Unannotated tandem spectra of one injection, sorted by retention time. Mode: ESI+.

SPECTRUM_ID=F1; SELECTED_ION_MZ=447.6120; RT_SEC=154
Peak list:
136.062 → 100
152.057 → 25
153.054 → 14
186.823 → 14
216.087 → 19
217.085 → 14
244.120 → 15
356.130 → 16
377.709 → 16
400.193 → 13

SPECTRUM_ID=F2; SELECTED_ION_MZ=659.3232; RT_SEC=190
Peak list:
131.114 → 25
156.081 → 22
231.096 → 100
232.097 → 22
316.147 → 24
383.227 → 44
384.231 → 20
401.249 → 27
429.227 → 33
659.326 → 28

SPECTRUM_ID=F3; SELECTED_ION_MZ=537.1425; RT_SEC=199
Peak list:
159.018 → 12
177.024 → 18
205.017 → 47
223.028 → 100
241.038 → 50
242.041 → 13
259.050 → 14
371.080 → 32
372.080 → 17
389.093 → 25

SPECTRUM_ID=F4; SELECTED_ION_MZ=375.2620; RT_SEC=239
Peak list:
86.099 → 16
116.072 → 13
116.109 → 26
158.118 → 26
167.143 → 14
198.053 → 100
199.053 → 14
201.033 → 13
214.015 → 13
217.138 → 14

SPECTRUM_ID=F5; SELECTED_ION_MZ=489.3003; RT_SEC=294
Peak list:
129.101 → 26
172.140 → 23
183.090 → 23
289.132 → 29
299.209 → 29
320.078 → 24
341.228 → 25
470.292 → 43
471.277 → 25
489.303 → 100

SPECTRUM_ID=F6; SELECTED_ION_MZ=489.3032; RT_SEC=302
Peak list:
189.031 → 9
252.192 → 11
295.873 → 12
345.770 → 10
361.050 → 9
396.259 → 10
413.265 → 25
470.285 → 25
471.287 → 12
489.302 → 100

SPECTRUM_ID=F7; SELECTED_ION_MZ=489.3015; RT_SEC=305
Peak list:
112.077 → 19
131.006 → 22
211.068 → 22
302.122 → 19
337.263 → 24
380.818 → 26
413.270 → 32
470.294 → 39
471.290 → 22
489.299 → 100

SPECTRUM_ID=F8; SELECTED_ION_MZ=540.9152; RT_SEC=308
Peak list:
153.003 → 27
202.954 → 31
210.068 → 70
352.948 → 100
353.945 → 28
354.945 → 96
379.032 → 89
380.035 → 54
381.031 → 94
540.914 → 77

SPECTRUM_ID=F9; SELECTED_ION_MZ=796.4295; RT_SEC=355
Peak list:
264.244 → 11
303.231 → 100
304.233 → 41
321.237 → 13
397.245 → 9
401.183 → 16
423.181 → 12
437.195 → 11
438.197 → 12
599.424 → 9

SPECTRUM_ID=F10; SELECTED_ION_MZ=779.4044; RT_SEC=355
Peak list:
191.108 → 11
264.249 → 10
298.278 → 12
303.231 → 100
304.234 → 27
321.235 → 22
365.194 → 12
416.210 → 14
437.198 → 11
567.120 → 14

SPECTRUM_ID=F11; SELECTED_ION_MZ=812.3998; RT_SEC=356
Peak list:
184.074 → 27
298.275 → 13
299.276 → 19
303.229 → 100
304.233 → 23
401.193 → 12
417.161 → 18
435.167 → 17
437.195 → 20
697.401 → 10

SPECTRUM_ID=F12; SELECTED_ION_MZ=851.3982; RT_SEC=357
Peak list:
121.090 → 10
242.093 → 11
263.236 → 10
299.247 → 12
303.239 → 25
437.196 → 100
438.197 → 36
465.322 → 11
577.500 → 12
777.965 → 12

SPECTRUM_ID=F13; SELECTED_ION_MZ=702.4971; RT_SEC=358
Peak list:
184.070 → 12
249.903 → 10
268.260 → 15
288.290 → 100
289.289 → 23
353.016 → 11
437.197 → 14
456.166 → 11
679.749 → 11
682.135 → 13

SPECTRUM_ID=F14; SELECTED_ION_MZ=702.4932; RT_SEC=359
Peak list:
213.161 → 11
269.274 → 12
288.290 → 100
289.291 → 14
339.263 → 12
420.181 → 13
437.192 → 17
563.541 → 12
571.078 → 13
576.254 → 12

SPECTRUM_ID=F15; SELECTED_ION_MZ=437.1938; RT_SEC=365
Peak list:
91.054 → 9
108.089 → 9
119.086 → 10
140.069 → 9
244.098 → 9
253.147 → 8
255.108 → 9
296.164 → 9
420.275 → 9
437.195 → 100

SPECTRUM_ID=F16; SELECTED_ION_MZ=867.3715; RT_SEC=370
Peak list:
211.033 → 3
265.262 → 3
435.397 → 3
437.194 → 6
438.195 → 5
453.168 → 100
454.173 → 16
455.170 → 17
456.182 → 8
490.455 → 3

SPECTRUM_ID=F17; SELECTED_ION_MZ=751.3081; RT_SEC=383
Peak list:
98.980 → 17
184.074 → 23
303.118 → 24
313.280 → 23
337.108 → 36
435.169 → 15
437.195 → 100
438.198 → 42
439.200 → 15
532.397 → 17

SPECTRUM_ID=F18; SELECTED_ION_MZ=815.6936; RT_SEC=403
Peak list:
184.043 → 6
184.072 → 100
204.088 → 7
371.161 → 9
518.318 → 12
519.311 → 7
524.340 → 6
551.505 → 6
811.682 → 6
815.702 → 10

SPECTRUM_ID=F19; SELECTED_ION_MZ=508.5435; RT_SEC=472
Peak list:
88.072 → 14
138.051 → 15
213.041 → 13
260.139 → 13
284.299 → 15
345.334 → 14
370.336 → 16
387.303 → 13
492.366 → 13
508.545 → 100

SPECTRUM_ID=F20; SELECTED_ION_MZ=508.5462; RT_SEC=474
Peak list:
155.012 → 11
173.095 → 8
183.039 → 8
184.076 → 9
239.007 → 7
314.212 → 8
369.335 → 12
370.344 → 8
455.287 → 9
508.546 → 100

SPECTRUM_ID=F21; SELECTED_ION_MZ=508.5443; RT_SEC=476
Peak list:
109.096 → 11
136.073 → 12
235.215 → 11
256.260 → 17
291.190 → 10
313.308 → 10
341.250 → 11
369.334 → 19
370.339 → 14
508.548 → 100

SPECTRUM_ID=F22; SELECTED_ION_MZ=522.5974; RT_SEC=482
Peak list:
104.103 → 12
140.072 → 14
175.055 → 13
184.073 → 24
211.108 → 13
270.317 → 21
345.013 → 13
367.332 → 13
424.241 → 14
522.597 → 100

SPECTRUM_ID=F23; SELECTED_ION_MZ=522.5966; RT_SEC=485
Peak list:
85.100 → 8
87.079 → 9
184.205 → 9
189.118 → 11
223.205 → 13
225.234 → 9
282.234 → 9
295.203 → 8
506.381 → 9
522.593 → 100

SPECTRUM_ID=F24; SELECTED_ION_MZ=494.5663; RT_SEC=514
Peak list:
95.085 → 9
98.984 → 9
99.047 → 10
109.101 → 9
140.070 → 14
161.131 → 8
165.055 → 9
271.335 → 10
343.214 → 9
494.566 → 100

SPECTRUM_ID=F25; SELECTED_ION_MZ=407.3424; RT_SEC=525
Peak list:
86.094 → 11
149.021 → 10
149.138 → 11
182.086 → 27
184.076 → 40
195.090 → 11
217.120 → 12
264.269 → 20
265.268 → 18
407.342 → 100

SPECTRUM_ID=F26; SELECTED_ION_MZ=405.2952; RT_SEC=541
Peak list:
103.043 → 53
122.059 → 45
125.000 → 96
182.083 → 100
184.071 → 85
264.267 → 77
363.145 → 44
403.369 → 63
403.406 → 52
405.294 → 90

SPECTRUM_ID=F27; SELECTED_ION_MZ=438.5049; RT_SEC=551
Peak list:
98.056 → 10
117.062 → 9
178.074 → 9
179.142 → 9
231.142 → 9
291.234 → 11
321.332 → 9
327.307 → 9
368.209 → 10
438.504 → 100

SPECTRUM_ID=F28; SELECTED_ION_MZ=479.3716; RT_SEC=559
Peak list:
119.081 → 47
226.250 → 65
254.282 → 77
255.297 → 51
258.280 → 54
354.722 → 49
371.225 → 47
419.356 → 84
464.511 → 100
479.369 → 64

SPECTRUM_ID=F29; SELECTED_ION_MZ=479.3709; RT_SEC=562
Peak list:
85.104 → 45
133.087 → 49
230.248 → 45
254.281 → 100
255.248 → 56
258.294 → 44
282.318 → 44
419.377 → 52
464.519 → 100
479.369 → 67

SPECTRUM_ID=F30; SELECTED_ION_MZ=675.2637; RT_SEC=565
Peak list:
135.122 → 15
157.101 → 16
293.172 → 20
407.145 → 24
534.486 → 18
564.416 → 16
655.325 → 15
672.621 → 23
673.493 → 23
675.270 → 100

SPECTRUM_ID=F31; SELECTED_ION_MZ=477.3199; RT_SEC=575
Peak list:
119.079 → 56
126.080 → 54
160.043 → 98
388.327 → 69
417.343 → 54
431.317 → 60
450.483 → 52
474.438 → 51
475.382 → 87
477.327 → 100

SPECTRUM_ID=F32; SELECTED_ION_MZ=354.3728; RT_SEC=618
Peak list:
88.110 → 17
95.089 → 21
116.105 → 32
133.098 → 17
172.088 → 28
184.071 → 31
191.180 → 23
284.295 → 100
340.330 → 16
354.373 → 88

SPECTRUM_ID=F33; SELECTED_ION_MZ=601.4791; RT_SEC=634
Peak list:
118.088 → 22
151.113 → 18
265.276 → 22
311.300 → 20
312.297 → 25
349.199 → 18
440.957 → 18
513.461 → 21
598.631 → 28
601.480 → 100

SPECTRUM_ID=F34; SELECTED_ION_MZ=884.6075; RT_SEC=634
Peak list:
184.074 → 63
185.081 → 12
217.112 → 10
305.977 → 19
405.113 → 11
722.602 → 12
760.589 → 10
881.710 → 12
882.487 → 13
884.608 → 100

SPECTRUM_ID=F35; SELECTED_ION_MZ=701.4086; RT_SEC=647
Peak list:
167.128 → 8
177.115 → 11
184.073 → 100
294.159 → 8
339.288 → 13
369.262 → 10
559.500 → 8
563.513 → 13
686.435 → 8
701.405 → 32

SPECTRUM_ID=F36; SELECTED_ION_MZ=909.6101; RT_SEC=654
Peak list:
124.086 → 39
125.090 → 9
175.099 → 7
177.986 → 7
206.142 → 7
242.201 → 7
244.235 → 8
247.165 → 100
249.132 → 12
305.982 → 8

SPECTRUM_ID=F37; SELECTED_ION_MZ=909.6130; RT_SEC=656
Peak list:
124.087 → 21
125.090 → 10
206.138 → 10
244.150 → 8
247.165 → 100
248.169 → 19
249.139 → 10
263.250 → 8
577.513 → 7
606.502 → 7

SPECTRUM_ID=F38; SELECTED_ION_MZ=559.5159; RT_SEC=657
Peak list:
120.047 → 15
124.088 → 23
137.099 → 21
261.070 → 16
282.283 → 19
308.294 → 22
513.460 → 19
556.568 → 20
557.508 → 25
559.517 → 100

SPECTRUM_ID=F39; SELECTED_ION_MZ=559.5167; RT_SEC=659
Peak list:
167.099 → 12
238.162 → 13
282.275 → 27
282.321 → 11
297.283 → 11
308.296 → 34
502.418 → 13
503.435 → 14
539.436 → 16
559.513 → 100

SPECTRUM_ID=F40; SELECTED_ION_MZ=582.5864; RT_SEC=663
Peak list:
271.302 → 36
278.287 → 39
282.278 → 100
298.312 → 49
311.294 → 55
492.548 → 62
520.583 → 82
537.586 → 38
579.529 → 36
582.585 → 72

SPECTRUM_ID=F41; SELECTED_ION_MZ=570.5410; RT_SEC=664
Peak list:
122.082 → 11
129.092 → 11
282.317 → 16
283.261 → 21
311.294 → 100
312.292 → 14
482.539 → 12
513.400 → 11
555.542 → 11
568.580 → 19

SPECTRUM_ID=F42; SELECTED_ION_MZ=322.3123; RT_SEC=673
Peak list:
110.058 → 16
112.071 → 11
124.110 → 10
164.122 → 11
175.107 → 14
180.112 → 10
201.129 → 12
202.122 → 10
236.106 → 10
322.309 → 100

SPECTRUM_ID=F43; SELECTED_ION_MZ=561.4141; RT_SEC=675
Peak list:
282.278 → 100
299.305 → 33
307.312 → 21
308.296 → 86
309.330 → 27
310.310 → 57
443.440 → 18
503.410 → 34
503.446 → 32
561.406 → 56

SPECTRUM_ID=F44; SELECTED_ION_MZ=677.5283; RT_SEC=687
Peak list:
264.268 → 29
292.299 → 47
293.301 → 20
614.519 → 18
615.475 → 23
617.506 → 21
675.482 → 38
675.539 → 20
675.581 → 34
677.530 → 100

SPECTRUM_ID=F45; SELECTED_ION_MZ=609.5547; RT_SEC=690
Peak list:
165.128 → 34
193.119 → 36
231.211 → 34
249.184 → 38
277.180 → 35
299.309 → 38
485.388 → 33
519.479 → 100
520.480 → 69
607.693 → 47

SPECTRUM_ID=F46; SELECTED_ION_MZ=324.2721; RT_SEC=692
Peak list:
93.069 → 13
99.011 → 15
112.022 → 13
139.039 → 14
158.077 → 14
186.218 → 15
278.142 → 15
279.105 → 16
322.306 → 13
324.272 → 100

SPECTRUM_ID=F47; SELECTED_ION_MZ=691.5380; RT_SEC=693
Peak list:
153.128 → 12
184.078 → 12
309.280 → 16
343.241 → 12
550.523 → 100
551.522 → 20
688.553 → 12
688.624 → 13
688.665 → 18
689.498 → 17

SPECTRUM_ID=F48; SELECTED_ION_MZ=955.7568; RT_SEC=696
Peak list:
231.205 → 22
233.161 → 20
305.981 → 25
462.305 → 19
599.498 → 33
601.508 → 24
880.742 → 25
881.738 → 24
898.751 → 22
955.749 → 100

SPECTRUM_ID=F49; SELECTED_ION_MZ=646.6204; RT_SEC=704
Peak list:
125.070 → 16
166.017 → 17
184.066 → 17
252.266 → 22
264.160 → 15
264.268 → 100
282.277 → 22
509.453 → 18
644.561 → 18
646.625 → 33

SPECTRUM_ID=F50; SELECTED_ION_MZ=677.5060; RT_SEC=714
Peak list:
264.269 → 11
435.284 → 15
535.464 → 12
538.502 → 12
590.475 → 11
660.505 → 12
674.650 → 12
675.499 → 19
675.583 → 16
677.509 → 100

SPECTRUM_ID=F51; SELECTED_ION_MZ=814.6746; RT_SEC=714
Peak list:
184.073 → 100
185.078 → 12
252.268 → 10
264.267 → 40
282.279 → 10
370.367 → 9
616.601 → 29
617.602 → 10
634.610 → 24
635.615 → 12

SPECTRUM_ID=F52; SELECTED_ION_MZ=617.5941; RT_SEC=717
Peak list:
271.224 → 31
307.311 → 59
308.291 → 51
309.298 → 32
325.317 → 40
335.337 → 27
336.328 → 100
353.345 → 28
615.514 → 27
617.602 → 36

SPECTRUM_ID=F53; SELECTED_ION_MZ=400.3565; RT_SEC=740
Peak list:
135.082 → 9
167.074 → 6
194.107 → 7
256.173 → 7
259.196 → 8
284.251 → 10
287.232 → 8
338.304 → 7
384.329 → 12
400.357 → 100

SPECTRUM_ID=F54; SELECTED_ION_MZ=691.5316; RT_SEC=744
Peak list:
124.088 → 24
252.275 → 16
362.427 → 18
532.504 → 21
550.516 → 100
551.528 → 51
552.515 → 17
688.561 → 16
688.628 → 18
689.565 → 32

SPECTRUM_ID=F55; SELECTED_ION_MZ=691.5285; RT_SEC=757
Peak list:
309.283 → 16
435.283 → 10
550.521 → 72
551.522 → 26
618.587 → 10
629.535 → 14
688.671 → 23
689.539 → 10
689.664 → 11
691.524 → 100

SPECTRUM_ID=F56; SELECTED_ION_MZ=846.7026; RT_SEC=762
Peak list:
184.072 → 49
282.278 → 18
300.285 → 14
303.149 → 18
660.280 → 14
666.632 → 57
667.647 → 25
684.650 → 100
685.646 → 22
843.756 → 17

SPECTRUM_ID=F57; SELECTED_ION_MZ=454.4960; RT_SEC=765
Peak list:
184.203 → 7
226.252 → 27
227.255 → 7
230.245 → 14
254.283 → 20
258.281 → 6
282.312 → 9
394.436 → 5
436.484 → 26
454.494 → 100

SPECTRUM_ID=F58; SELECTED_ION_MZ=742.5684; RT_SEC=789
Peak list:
86.099 → 9
184.073 → 100
313.273 → 14
599.511 → 20
600.504 → 12
603.532 → 23
605.557 → 11
683.499 → 11
740.513 → 9
742.566 → 12

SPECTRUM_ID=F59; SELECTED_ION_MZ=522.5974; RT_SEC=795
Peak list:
184.075 → 7
203.910 → 3
248.253 → 3
252.275 → 3
256.176 → 3
264.269 → 6
270.316 → 10
275.123 → 3
402.193 → 3
522.597 → 100

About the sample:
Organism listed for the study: Pseudomonas aeruginosa group
Mass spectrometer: maXis
Material: sputum culture in artificial CF medium
Health: cystic fibrosis
Setting: pH 6.5
Project: WinCF pH Experiments
Keywords: cystic fibrosis
MassIVE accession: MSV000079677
